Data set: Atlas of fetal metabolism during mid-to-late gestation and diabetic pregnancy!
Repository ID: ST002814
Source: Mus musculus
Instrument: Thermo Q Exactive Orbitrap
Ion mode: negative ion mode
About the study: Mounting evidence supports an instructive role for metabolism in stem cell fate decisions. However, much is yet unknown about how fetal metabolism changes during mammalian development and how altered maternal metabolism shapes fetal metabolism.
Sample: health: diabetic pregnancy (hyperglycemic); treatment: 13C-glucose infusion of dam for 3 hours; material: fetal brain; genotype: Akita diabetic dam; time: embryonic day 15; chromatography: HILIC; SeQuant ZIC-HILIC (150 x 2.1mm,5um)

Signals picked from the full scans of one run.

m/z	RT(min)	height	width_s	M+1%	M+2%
362.1017	6.13	6.5e4	18	-	-
302.0167	6.13	5.7e4	18	-	-
144.0653	6.13	3.7e4	34	-	-
280.1203	6.13	3.6e4	12	-	-
290.0875	6.13	3.5e4	15	-	-
114.0183	6.13	3.2e4	56	-	-
268.1029	6.13	2.9e4	12	-	-
342.1185	6.13	2.9e4	15	-	-
339.1912	6.13	2.9e4	15	-	-
94.9689	6.13	2.9e4	68	-	-
347.0246	6.13	2.6e4	53	-	-
162.0395	6.13	2.6e4	40	-	-
174.0761	6.13	2.5e4	37	-	-
186.1125	6.13	2.1e4	115	-	-
135.0695	6.18	1.7e5	28	-	-
245.1135	6.18	1.6e5	21	-	-
320.0785	6.18	9.7e4	18	-	-
159.0397	6.18	9.1e4	18	-	-
236.0767	6.18	8.2e4	24	-	-
224.0393	6.18	7.3e4	21	-	-
162.0215	6.18	6.9e4	15	-	-
175.0713	6.18	6.8e4	21	-	-
356.0647	6.18	5.4e4	15	-	-
182.9956	6.18	5.1e4	50	-	-
180.0323	6.18	4.3e4	21	-	-
141.0655	6.18	4.2e4	28	-	-
88.0025	6.18	4.0e4	87	-	-
361.1244	6.18	3.8e4	37	-	-
120.0999	6.18	3.3e4	12	-	-
224.9982	6.18	3.2e4	15	-	-
193.0344	6.18	3.2e4	21	-	-
232.0930	6.18	3.1e4	34	-	-
173.0442	6.18	3.1e4	100	-	-
70.0284	6.18	3.0e4	15	-	-
146.0615	6.18	2.8e4	18	-	-
175.0236	6.18	2.7e4	18	-	-
100.0390	6.18	2.5e4	15	-	-
182.9790	6.18	2.4e4	84	-	-
230.9854	6.18	1.7e4	103	-	-
263.0926	6.22	1.9e5	18	-	-
135.0467	6.22	1.5e5	25	-	-
365.1191	6.22	1.2e5	15	-	-
160.0965	6.22	1.0e5	22	-	-
185.0056	6.22	9.6e4	22	-	-
83.0124	6.22	8.7e4	28	-	-
347.1089	6.22	7.6e4	12	-	-
249.1255	6.22	7.1e4	15	-	-
355.0510	6.22	6.3e4	25	-	-
225.0370	6.22	6.0e4	15	-	-
204.0868	6.22	5.4e4	22	-	-
130.0132	6.22	4.8e4	71	-	-
502.2755	6.22	4.6e4	12	-	-
135.0491	6.22	4.1e4	28	-	-
334.0803	6.22	4.1e4	21	-	-
290.0606	6.22	3.7e4	18	-	-
372.1425	6.22	3.4e4	12	-	-
287.0681	6.22	2.9e4	12	-	-
193.0707	6.22	2.8e4	19	-	-
86.0233	6.22	2.6e4	31	-	-
160.0453	6.22	2.6e4	18	-	-
222.1846	6.22	2.5e4	12	-	-
166.0213	6.22	2.4e4	116	-	-
191.0548	6.22	2.3e4	25	-	-
170.0810	6.22	1.8e4	109	-	-
97.0256	6.22	1.8e4	12	-	-
220.1181	6.27	2.5e5	22	9	-
73.0281	6.27	1.7e5	25	-	-
262.1290	6.27	1.6e5	15	-	-
158.1173	6.27	1.5e5	22	-	-
141.0155	6.27	1.5e5	22	-	-
309.0456	6.27	1.4e5	31	-	-
203.1027	6.27	1.1e5	22	-	-
99.0437	6.27	9.8e4	22	-	-
327.1586	6.27	9.2e4	22	-	-
383.2024	6.27	7.4e4	18	-	-
325.0403	6.27	6.6e4	34	-	-
178.1073	6.27	6.5e4	22	-	-
544.3073	6.27	4.9e4	12	-	-
206.1021	6.27	4.0e4	22	-	-
161.0555	6.27	3.9e4	22	-	-
238.0495	6.27	3.9e4	31	-	-
195.0739	6.27	3.5e4	15	-	-
216.0865	6.27	3.3e4	59	-	-
123.9006	6.27	3.1e4	147	-	-
334.1974	6.27	3.0e4	15	-	-
209.0656	6.27	2.6e4	34	-	-
356.1190	6.27	2.5e4	24	-	-
381.2231	6.27	2.4e4	12	-	-
249.1488	6.27	1.9e4	115	-	-
200.0021	6.27	1.7e4	59	-	-
137.0327	6.33	1.6e5	31	-	-
135.0338	6.33	1.3e5	31	-	-
135.0242	6.33	1.1e5	28	-	-
326.0719	6.33	8.6e4	31	-	-
197.0210	6.33	7.7e4	22	-	-
345.1029	6.33	6.9e4	19	-	-
308.1150	6.33	6.5e4	16	-	-
437.0689	6.33	6.1e4	16	-	-
135.0354	6.33	5.5e4	28	-	-
296.1342	6.33	3.8e4	13	-	-
135.0388	6.33	3.7e4	28	-	-
182.9738	6.33	3.6e4	147	-	-
114.9566	6.33	2.1e4	265	-	-
168.0169	6.33	1.8e4	16	-	-
279.0522	6.38	2.1e5	16	-	-
315.0923	6.38	1.9e5	16	36	26
303.0575	6.38	1.9e5	19	-	-
134.9863	6.38	1.7e5	37	-	-
329.0983	6.38	7.1e4	19	-	-
322.0812	6.38	7.1e4	19	-	-
321.1125	6.38	5.9e4	13	-	-
326.0879	6.38	5.7e4	16	-	-
335.0496	6.38	5.0e4	16	-	-
278.0557	6.38	4.8e4	16	-	-
318.1029	6.38	4.1e4	13	-	-
406.1472	6.38	3.4e4	13	-	-
367.1037	6.38	2.8e4	13	-	-
181.0621	6.38	2.4e4	47	-	-
284.1245	6.38	2.4e4	22	-	-
182.0649	6.38	2.3e4	16	-	-
214.0105	6.38	1.8e4	16	-	-
307.0663	6.44	1.8e5	28	14	-
142.9158	6.44	7.6e4	19	-	-
140.9179	6.44	6.8e4	19	-	-
298.0229	6.44	4.6e4	28	-	-
353.0885	6.44	3.7e4	25	-	-
185.0751	6.44	3.4e4	22	-	-
256.0587	6.44	3.3e4	13	-	-
263.9897	6.44	3.3e4	13	-	-
262.9864	6.44	2.7e4	13	-	-
246.9608	6.44	2.6e4	144	-	-
110.0233	6.44	1.6e4	22	-	-
166.0648	6.44	1.6e4	28	-	-
80.9154	6.49	1.7e5	28	-	-
78.9174	6.49	1.6e5	28	-	-
258.9817	6.49	1.6e5	19	23	93
146.0809	6.49	1.5e5	25	-	-
182.8969	6.49	1.3e5	138	-	-
359.0472	6.49	1.1e5	19	-	-
220.0391	6.49	1.0e5	38	-	-
272.0538	6.49	1.0e5	25	-	-
219.0358	6.49	9.9e4	38	-	-
205.0366	6.49	8.8e4	19	-	-
411.0814	6.49	5.9e4	19	-	-
252.9347	6.49	4.5e4	22	-	-
269.9613	6.49	4.5e4	25	-	-
254.9325	6.49	4.5e4	22	-	-
211.0825	6.49	4.5e4	22	-	-
184.8932	6.49	4.3e4	109	-	-
192.9872	6.49	4.2e4	16	-	-
265.0017	6.49	4.0e4	19	-	-
303.0012	6.49	3.9e4	12	-	-
377.0577	6.49	3.9e4	19	-	-
266.9999	6.49	3.8e4	13	-	-
274.0509	6.49	3.6e4	16	-	-
221.0424	6.49	3.5e4	19	-	-
283.0292	6.49	3.4e4	22	-	-
248.9445	6.49	2.7e4	13	-	-
252.0539	6.49	2.5e4	22	-	-
361.0061	6.49	2.4e4	16	-	-
160.8407	6.54	2.4e5	16	-	-
162.8378	6.54	2.2e5	16	-	-
226.9048	6.54	8.9e4	38	-	-
164.8348	6.54	8.8e4	12	-	-
132.8664	6.54	6.9e4	35	-	-
96.9430	6.54	6.9e4	16	-	-
156.0419	6.54	6.6e4	16	-	-
282.1186	6.54	5.7e4	28	-	-
357.0666	6.54	5.6e4	41	-	-
159.5412	6.54	4.6e4	16	-	-
134.8636	6.54	4.3e4	22	-	-
188.0665	6.54	3.7e4	25	-	-
170.8322	6.54	3.2e4	16	-	-
74.9605	6.54	2.9e4	12	-	-
224.0118	6.54	2.5e4	12	-	-
199.8039	6.59	2.1e5	19	-	-
92.9266	6.59	1.2e5	19	-	-
94.9236	6.59	9.9e4	22	-	-
254.8813	6.59	8.3e4	25	-	-
201.8008	6.59	5.2e4	16	-	-
271.9593	6.59	5.1e4	25	-	-
196.0640	6.59	4.9e4	25	-	-
139.9831	6.59	4.4e4	25	-	-
304.0150	6.59	4.2e4	19	-	-
165.0329	6.59	4.0e4	22	-	-
180.9899	6.59	3.7e4	19	-	-
306.0120	6.59	3.4e4	16	-	-
342.0733	6.59	3.2e4	12	-	-
227.0839	6.64	9.5e4	31	-	-
252.8833	6.64	7.4e4	25	-	-
372.9698	6.64	7.3e4	31	-	-
331.1141	6.64	6.3e4	15	-	-
364.9838	6.64	5.4e4	25	-	-
338.0614	6.64	4.6e4	12	-	-
327.0857	6.64	4.5e4	28	-	-
239.1142	6.64	4.3e4	13	-	-
572.0782	6.64	3.8e4	16	-	-
390.9805	6.64	3.3e4	25	-	-
283.1132	6.69	2.5e5	22	-	-
251.0958	6.69	2.3e5	19	-	-
252.0992	6.69	2.1e5	22	-	-
260.9973	6.69	1.8e5	19	-	-
325.0937	6.69	1.7e5	19	23	-
262.9953	6.69	1.6e5	19	-	-
286.0693	6.69	1.5e5	19	-	-
348.0863	6.69	1.4e5	22	-	-
305.0442	6.69	1.1e5	44	-	-
472.1297	6.69	9.0e4	19	-	-
292.0896	6.69	8.8e4	15	-	-
285.1198	6.69	8.7e4	19	-	-
289.0793	6.69	8.3e4	19	-	-
369.1195	6.69	8.1e4	25	40	-
259.1227	6.69	7.9e4	19	-	-
227.0073	6.69	7.3e4	25	-	-
269.0149	6.69	6.4e4	15	-	-
162.0668	6.69	5.8e4	19	-	-
324.0973	6.69	5.7e4	15	-	-
267.0174	6.69	5.4e4	15	-	-
132.0563	6.69	5.0e4	15	-	-
288.0664	6.69	4.9e4	15	-	-
299.9919	6.69	4.8e4	12	-	-
362.0266	6.69	4.7e4	12	-	-
317.1080	6.69	4.4e4	12	-	-
289.0695	6.69	4.3e4	19	-	-
360.0292	6.69	3.5e4	12	-	-
379.0148	6.69	3.3e4	19	-	-
358.1248	6.69	3.2e4	22	-	-
371.1355	6.75	2.4e5	16	29	23
248.0531	6.75	2.2e5	31	-	-
290.0878	6.75	2.1e5	19	-	-
144.0050	6.75	2.0e5	28	-	-
185.0113	6.75	1.6e5	19	-	-
377.1555	6.75	1.5e5	16	-	-
326.0639	6.75	1.4e5	19	-	-
381.0302	6.75	1.4e5	28	-	-
160.0602	6.75	1.3e5	22	-	-
209.9331	6.75	1.1e5	25	-	-
244.0221	6.75	1.1e5	28	-	-
381.0835	6.75	1.0e5	22	-	-
285.0448	6.75	9.5e4	19	-	-
311.1080	6.75	9.4e4	19	-	-
363.0216	6.75	8.8e4	19	-	-
184.0602	6.75	8.7e4	64	-	-
284.1166	6.75	8.4e4	19	-	-
344.0739	6.75	8.0e4	12	-	-
262.0735	6.75	7.6e4	12	-	-
418.1110	6.75	7.2e4	16	-	-
316.0794	6.75	6.8e4	15	-	-
373.0979	6.75	6.6e4	19	-	-
186.0873	6.75	6.5e4	22	-	-
374.1452	6.75	6.1e4	12	-	-
287.0725	6.75	6.1e4	15	-	-
288.9084	6.75	5.9e4	19	-	-
370.1392	6.75	5.8e4	12	-	-
321.0477	6.75	4.9e4	12	-	-
214.0479	6.75	4.8e4	12	-	-
176.0553	6.75	4.3e4	19	-	-
224.0615	6.75	4.2e4	12	-	-
72.9916	6.75	4.1e4	61	-	-
247.0032	6.75	3.5e4	25	-	-
191.0908	6.75	2.9e4	28	-	-
72.0077	6.80	2.4e5	22	-	-
391.1351	6.80	2.4e5	16	-	-
288.1195	6.80	2.3e5	19	22	-
195.1234	6.80	2.2e5	22	-	-
247.0397	6.80	1.9e5	16	-	-
193.0122	6.80	1.9e5	12	-	-
184.0807	6.80	1.7e5	25	-	-
178.0054	6.80	1.5e5	12	-	-
247.0495	6.80	1.4e5	19	-	-
286.9113	6.80	1.4e5	25	-	-
314.1352	6.80	1.3e5	12	-	-
131.0448	6.80	1.2e5	22	-	-
192.0502	6.80	1.2e5	16	-	-
158.0422	6.80	1.1e5	19	-	-
388.1245	6.80	9.6e4	19	-	-
303.1393	6.80	9.2e4	12	-	-
227.0883	6.80	9.0e4	35	-	-
249.0560	6.80	8.6e4	16	-	-
245.0942	6.80	7.5e4	12	-	-
318.0116	6.80	6.9e4	12	-	-
245.0064	6.80	6.6e4	31	-	-
307.1193	6.80	6.6e4	12	-	-
274.1766	6.80	6.3e4	22	-	-
248.0433	6.80	6.3e4	12	-	-
244.0668	6.80	6.0e4	16	-	-
344.1089	6.80	5.8e4	12	-	-
250.0595	6.80	5.7e4	12	-	-
390.1393	6.80	5.5e4	13	-	-
226.9600	6.80	5.4e4	28	-	-
140.0315	6.80	5.4e4	12	-	-
214.9955	6.80	5.1e4	31	-	-
134.0444	6.80	5.1e4	22	-	-
185.0843	6.80	4.8e4	19	-	-
355.1045	6.80	4.6e4	25	-	-
281.0727	6.80	4.6e4	12	-	-
206.0482	6.80	3.8e4	12	-	-
250.0496	6.80	3.6e4	12	-	-
191.0475	6.80	3.5e4	16	-	-
264.1083	6.85	2.7e5	19	-	-
74.0233	6.85	2.4e5	19	-	-
115.0022	6.85	2.3e5	37	-	-
118.0632	6.85	2.3e5	25	-	-
391.1085	6.85	2.1e5	16	-	-
384.1187	6.85	2.0e5	16	-	-
381.0712	6.85	1.8e5	19	-	-
118.0448	6.85	1.7e5	16	-	-
201.0701	6.85	1.7e5	22	-	-
377.0010	6.85	1.7e5	16	-	-
198.0600	6.85	1.6e5	22	-	-
377.1292	6.85	1.5e5	16	-	-
270.1283	6.85	1.4e5	19	-	-
328.1238	6.85	1.3e5	13	-	-
300.0848	6.85	1.3e5	19	-	-
395.0113	6.85	1.3e5	16	-	-
256.0489	6.85	1.2e5	31	-	-
321.0965	6.85	1.1e5	34	-	-
266.1150	6.85	1.1e5	16	-	-
227.1027	6.85	9.6e4	84	-	-
177.0393	6.85	8.4e4	19	-	-
267.1182	6.85	8.0e4	13	-	-
369.0152	6.85	8.0e4	12	-	-
118.0433	6.85	7.7e4	16	-	-
119.0466	6.85	7.4e4	22	-	-
449.1136	6.85	7.2e4	13	-	-
209.0657	6.85	6.8e4	19	-	-
398.0977	6.85	6.8e4	13	-	-
118.0674	6.85	6.7e4	19	-	-
429.1396	6.85	6.2e4	13	-	-
118.0577	6.85	5.1e4	12	-	-
199.0635	6.85	5.0e4	19	-	-
321.0004	6.85	4.2e4	13	-	-
174.0072	6.85	3.7e4	12	-	-
313.0033	6.85	3.5e4	25	-	-
297.9718	6.90	2.5e5	16	-	-
282.0508	6.90	2.5e5	12	-	-
304.1338	6.90	2.4e5	16	-	-
300.1199	6.90	1.8e5	22	-	-
118.0351	6.90	1.8e5	13	-	-
195.0214	6.90	1.7e5	25	-	-
443.1200	6.90	1.7e5	16	-	-
223.0491	6.90	1.6e5	19	-	-
401.0562	6.90	1.5e5	28	-	-
309.0933	6.90	1.5e5	22	-	-
118.0543	6.90	1.4e5	19	-	-
431.1029	6.90	1.4e5	16	-	-
265.1115	6.90	1.3e5	19	-	-
195.0575	6.90	1.2e5	28	-	-
433.1118	6.90	9.5e4	9	-	-
301.1236	6.90	8.9e4	16	-	-
366.1201	6.90	8.5e4	16	-	-
302.0724	6.90	7.5e4	13	-	-
195.0874	6.90	7.1e4	13	-	-
369.0664	6.90	5.8e4	43	-	-
144.0652	6.90	5.2e4	13	-	-
442.1215	6.90	5.1e4	31	-	-
386.0931	6.90	4.9e4	13	-	-
383.0988	6.96	2.7e5	19	28	-
124.0402	6.96	2.0e5	28	-	-
521.0318	6.96	1.5e5	22	-	-
195.0810	6.96	1.4e5	15	-	-
149.0441	6.96	1.4e5	34	-	-
190.0311	6.96	1.2e5	28	-	-
231.0978	6.96	1.1e5	28	-	-
375.1142	6.96	1.1e5	19	-	-
134.8931	6.96	1.0e5	13	-	-
334.0804	6.96	9.1e4	12	-	-
312.1056	6.96	9.0e4	12	-	-
242.0507	6.96	6.2e4	22	-	-
375.1400	6.96	4.9e4	28	-	-
395.0623	6.96	4.8e4	19	-	-
221.0659	6.96	4.8e4	15	-	-
314.0180	7.01	1.5e5	21	-	-
389.1200	7.01	1.4e5	21	-	-
103.9975	7.01	1.1e5	291	-	-
427.1249	7.01	1.0e5	18	-	-
168.0419	7.01	8.8e4	27	-	-
382.1026	7.01	6.5e4	19	-	-
282.0644	7.01	6.2e4	15	-	-
187.0712	7.01	3.1e4	22	-	-
248.9146	7.06	1.9e5	21	-	-
320.0648	7.06	1.8e5	15	-	-
999.1077	7.11	1.6e5	12	-	-
876.0905	7.11	1.3e5	15	-	-
756.1522	7.11	1.2e5	15	-	-
294.0281	7.11	1.1e5	12	-	-
183.0304	7.11	1.1e5	77	-	-
254.0332	7.11	8.4e4	25	-	-
368.1063	7.11	7.9e4	15	-	-
253.0128	7.11	7.5e4	15	-	-
272.9993	7.11	7.4e4	25	-	-
302.1002	7.11	6.6e4	15	-	-
114.0264	7.11	6.0e4	15	-	-
197.9743	7.11	4.9e4	18	-	-
318.2433	7.11	4.6e4	12	-	-
125.9642	7.16	1.7e5	21	-	-
373.1241	7.16	1.5e5	18	-	-
334.0441	7.16	1.3e5	24	-	-
242.0791	7.16	1.2e5	21	-	-
367.1033	7.16	1.2e5	18	-	-
